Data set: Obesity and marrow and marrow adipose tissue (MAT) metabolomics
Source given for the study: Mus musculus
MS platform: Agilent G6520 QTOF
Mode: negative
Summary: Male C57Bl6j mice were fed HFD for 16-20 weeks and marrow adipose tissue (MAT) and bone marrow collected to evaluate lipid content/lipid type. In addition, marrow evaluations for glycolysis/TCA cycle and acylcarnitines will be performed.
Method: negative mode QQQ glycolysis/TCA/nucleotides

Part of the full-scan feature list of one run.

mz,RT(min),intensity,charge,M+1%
537.015,17.87,1.3e3,-,-
327.967,17.87,1.2e3,-,-
268.974,17.88,8.3e3,1,5
290.954,17.88,2.6e3,-,-
327.971,17.88,1.3e3,-,-
431.037,17.90,2.1e4,1,14
453.018,17.90,3.8e3,-,-
454.983,17.90,3.0e3,-,-
328.954,17.90,2.0e3,-,-
249.980,17.90,1.7e3,-,-
437.055,17.90,1.6e3,-,-
483.029,17.92,1.2e3,-,-
252.915,17.93,2.2e3,-,-
259.023,17.95,1.1e5,1,8
461.047,17.95,7.0e3,1,11
265.043,17.95,6.0e3,-,-
378.971,17.95,3.2e3,-,-
416.959,17.95,2.6e3,-,-
541.036,17.95,2.5e3,-,-
543.000,17.95,2.5e3,-,-
174.940,17.95,2.5e3,-,-
356.990,17.97,3.6e4,1,8
519.053,17.97,2.4e4,1,15
337.000,17.97,7.0e3,1,12
344.987,17.97,3.2e3,1,12
363.007,17.97,2.4e3,-,-
300.979,17.97,2.3e3,-,-
414.979,17.97,2.2e3,-,-
525.073,17.97,2.0e3,-,-
422.965,17.97,1.8e3,-,-
168.990,17.97,1.5e3,-,-
571.046,17.98,4.3e3,1,14
316.981,17.98,3.2e3,-,-
59.015,17.98,2.3e3,-,-
555.083,17.98,1.8e3,-,-
194.926,17.98,1.8e3,-,-
282.968,17.98,1.4e3,-,-
289.033,18.00,1.3e5,1,8
387.001,18.00,3.8e4,1,9
549.063,18.00,3.7e4,1,17
